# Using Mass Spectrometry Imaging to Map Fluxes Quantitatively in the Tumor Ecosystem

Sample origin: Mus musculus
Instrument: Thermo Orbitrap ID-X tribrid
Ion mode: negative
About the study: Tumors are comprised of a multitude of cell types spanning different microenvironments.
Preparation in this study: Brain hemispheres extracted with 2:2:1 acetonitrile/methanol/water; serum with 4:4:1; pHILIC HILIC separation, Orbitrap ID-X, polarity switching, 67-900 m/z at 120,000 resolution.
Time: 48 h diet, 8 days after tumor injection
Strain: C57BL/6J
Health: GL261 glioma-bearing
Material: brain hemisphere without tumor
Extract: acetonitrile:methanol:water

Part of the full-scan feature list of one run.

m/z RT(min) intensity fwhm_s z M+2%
224.070 7.63 2.1e3 12 - -
348.912 7.63 1.7e3 21 - -
179.020 7.66 1.9e4 12 - -
283.264 7.66 1.6e4 48 - -
578.092 7.66 1.4e4 10 - -
579.094 7.66 1.4e4 10 1 -
568.058 7.66 1.2e4 10 1 90
577.088 7.66 1.2e4 12 - -
576.085 7.66 1.2e4 10 - -
575.082 7.66 1.1e4 10 - -
574.077 7.66 1.0e4 8 - -
565.048 7.66 9.2e3 8 1 -
567.055 7.66 7.0e3 12 - -
102.056 7.66 3.6e3 25 - -
99.020 7.66 3.5e3 45 - -
121.029 7.66 3.2e3 28 - -
285.030 7.66 2.8e3 12 - -
116.035 7.66 2.7e3 17 - -
481.050 7.66 2.3e3 8 - -
192.911 7.66 2.2e3 37 - -
227.202 7.66 2.1e3 48 - -
691.027 7.66 2.0e3 8 - -
131.035 7.66 1.9e3 10 - -
155.002 7.66 1.8e3 46 - -
118.927 7.66 1.8e3 50 - -
362.042 7.69 9.5e3 12 1 -
96.960 7.69 4.0e3 25 - -
366.064 7.72 3.3e4 10 - -
365.061 7.72 3.1e4 10 - -
370.077 7.72 1.3e4 10 1 -
180.522 7.72 9.4e3 10 - -
83.025 7.72 6.4e3 21 - -
389.049 7.72 5.7e3 13 1 -
183.030 7.72 3.9e3 12 - -
465.044 7.72 3.7e3 12 - -
259.013 7.72 2.8e3 12 - -
445.045 7.72 2.5e3 12 - -
235.046 7.72 2.1e3 8 - -
388.046 7.72 1.9e3 10 - -
384.033 7.75 1.4e4 12 1 9
460.028 7.75 9.5e3 12 1 9
195.906 7.75 6.7e3 35 - -
179.058 7.75 6.7e3 19 - -
440.029 7.75 5.0e3 13 - -
124.007 7.75 4.5e3 19 - -
129.019 7.75 3.4e3 61 - -
482.010 7.75 3.4e3 13 - -
123.946 7.75 3.3e3 15 - -
143.916 7.75 2.7e3 12 - -
114.934 7.75 2.7e3 35 - -
176.047 7.75 2.6e3 12 - -
406.014 7.75 2.5e3 12 - -
116.072 7.75 2.4e3 55 - -
282.084 7.75 2.2e3 10 - -
199.170 7.75 2.0e3 44 - -
124.040 7.75 1.8e3 30 - -
387.043 7.75 1.7e3 10 - -
148.040 7.79 3.3e3 56 - -
142.051 7.79 2.3e3 21 - -
112.986 7.82 1.6e4 373 - -
88.040 7.82 8.2e3 44 - -
154.062 7.82 7.4e3 15 - -
74.025 7.82 2.9e3 10 - -
239.140 7.82 1.8e3 42 - -
154.947 7.85 2.6e4 23 - -
99.926 7.85 2.0e4 19 - -
117.929 7.85 6.3e3 17 - -
272.883 7.85 4.7e3 37 - -
232.925 7.85 4.2e3 21 - -
177.051 7.85 2.8e3 13 - -
116.035 7.85 2.4e3 25 - -
100.926 7.85 2.1e3 19 - -
172.958 7.88 2.6e4 25 - -
95.980 7.88 1.6e4 48 1 -
402.995 7.88 1.2e4 12 1 -
96.977 7.88 9.1e3 46 - -
75.009 7.88 8.7e3 12 - -
87.009 7.88 6.6e3 13 - -
173.009 7.88 5.9e3 15 - -
105.936 7.88 4.8e3 19 - -
85.029 7.88 4.7e3 25 - -
178.051 7.88 4.0e3 19 - -
77.970 7.88 3.5e3 15 - -
91.040 7.88 2.8e3 17 - -
158.944 7.88 2.7e3 19 - -
411.022 7.88 2.4e3 12 - -
116.959 7.88 2.3e3 50 - -
409.015 7.88 2.1e3 10 - -
313.931 7.88 1.9e3 21 - -
410.018 7.88 1.8e3 10 - -
265.043 7.91 1.9e4 12 - -
235.954 7.91 1.8e4 35 - -
280.105 7.91 9.0e3 10 - -
281.109 7.91 8.6e3 10 - -
260.026 7.91 7.1e3 21 - -
281.004 7.91 6.9e3 21 - -
265.020 7.91 5.8e3 10 - -
279.102 7.91 5.0e3 10 - -
166.957 7.91 4.6e3 19 - -
262.033 7.91 3.4e3 12 - -
278.099 7.91 3.2e3 10 - -
173.957 7.91 2.6e3 23 - -
259.017 7.91 2.6e3 13 - -
264.039 7.91 2.5e3 12 - -
188.939 7.91 2.3e3 25 - -
155.947 7.91 2.2e3 21 - -
318.094 7.91 2.1e3 8 - -
378.981 7.91 1.9e3 17 - -
263.036 7.91 1.7e3 15 - -
88.988 7.95 3.1e4 17 - -
283.115 7.95 1.3e4 10 - -
282.112 7.95 1.1e4 10 - -
241.060 7.95 1.1e4 15 - -
279.036 7.95 1.0e4 10 - -
284.119 7.95 1.0e4 10 - -
259.018 7.95 8.6e3 8 - -
285.122 7.95 8.0e3 10 - -
237.125 7.95 6.1e3 44 - -
337.000 7.95 5.0e3 19 - -
281.249 7.95 3.9e3 48 - -
356.999 7.95 3.1e3 13 - -
284.268 7.95 3.1e3 44 - -
165.040 7.95 2.4e3 23 - -
124.040 7.95 2.0e3 31 - -
277.095 7.95 1.9e3 8 - -
263.041 7.95 1.8e3 14 - -
414.977 7.95 1.7e3 12 - -
255.233 7.98 3.2e4 48 - -
527.958 7.98 1.2e4 12 1 -
510.002 7.98 1.0e4 10 - -
527.971 7.98 9.5e3 10 1 -
508.999 7.98 8.9e3 10 - -
209.030 7.98 8.0e3 27 - -
123.902 7.98 7.2e3 12 - -
426.022 7.98 6.2e3 12 - -
173.495 7.98 5.3e3 21 - -
532.975 7.98 5.1e3 12 1 -
252.491 7.98 4.5e3 10 - -
178.051 7.98 4.3e3 15 - -
514.016 7.98 4.3e3 10 1 -
121.041 7.98 4.3e3 46 - -
130.087 7.98 4.2e3 21 - -
194.940 7.98 3.9e3 15 - -
263.475 7.98 3.6e3 12 - -
121.029 7.98 3.4e3 29 - -
281.052 7.98 3.0e3 12 - -
74.025 7.98 3.0e3 23 - -
107.934 7.98 2.8e3 37 - -
431.039 7.98 2.8e3 12 - -
87.003 7.98 2.6e3 21 - -
265.984 7.98 2.5e3 8 - -
254.999 7.98 2.4e3 10 - -
317.099 7.98 2.4e3 12 - -
80.975 7.98 2.2e3 31 - -
243.062 7.98 2.0e3 8 - -
549.953 7.98 2.0e3 10 - -
160.949 7.98 2.0e3 35 - -
276.932 7.98 1.8e3 33 - -
625.947 7.98 1.8e3 12 - -
99.009 7.98 1.7e3 21 - -
166.054 8.01 1.5e4 23 1 -
100.986 8.01 1.0e4 27 - -
293.176 8.01 8.7e3 44 1 -
75.962 8.01 8.0e3 31 - -
265.973 8.01 6.0e3 10 - -
98.025 8.01 5.4e3 35 - -
90.971 8.01 5.0e3 23 - -
144.975 8.01 4.7e3 46 - -
99.020 8.01 3.9e3 8 - -
532.988 8.01 3.7e3 12 - -
102.056 8.01 3.2e3 25 - -
262.963 8.01 2.9e3 10 - -
122.967 8.01 2.8e3 27 - -
113.036 8.01 2.2e3 29 - -
111.020 8.01 2.2e3 35 - -
126.905 8.04 1.5e4 46 - -
184.986 8.04 1.2e4 8 - -
154.062 8.04 8.2e3 19 - -
270.812 8.04 5.6e3 44 - -
247.057 8.04 5.5e3 10 - -
93.019 8.04 5.2e3 58 - -
85.029 8.04 4.5e3 10 - -
80.965 8.04 3.5e3 57 - -
251.041 8.04 3.2e3 13 - -
747.085 8.04 3.0e3 10 - -
742.069 8.04 2.9e3 10 1 -
203.104 8.04 2.9e3 10 - -
96.009 8.04 2.8e3 23 - -
304.079 8.04 2.6e3 8 - -
229.047 8.04 2.5e3 8 - -
253.218 8.04 2.1e3 44 - -
235.046 8.04 1.9e3 8 - -
162.960 8.04 1.9e3 19 - -
93.001 8.08 3.0e4 36 - -
88.987 8.08 1.2e4 6 - -
236.024 8.08 1.1e4 10 - -
83.025 8.08 6.8e3 46 - -
179.029 8.08 6.3e3 8 - -
177.022 8.08 5.4e3 6 - -
178.025 8.08 5.3e3 6 - -
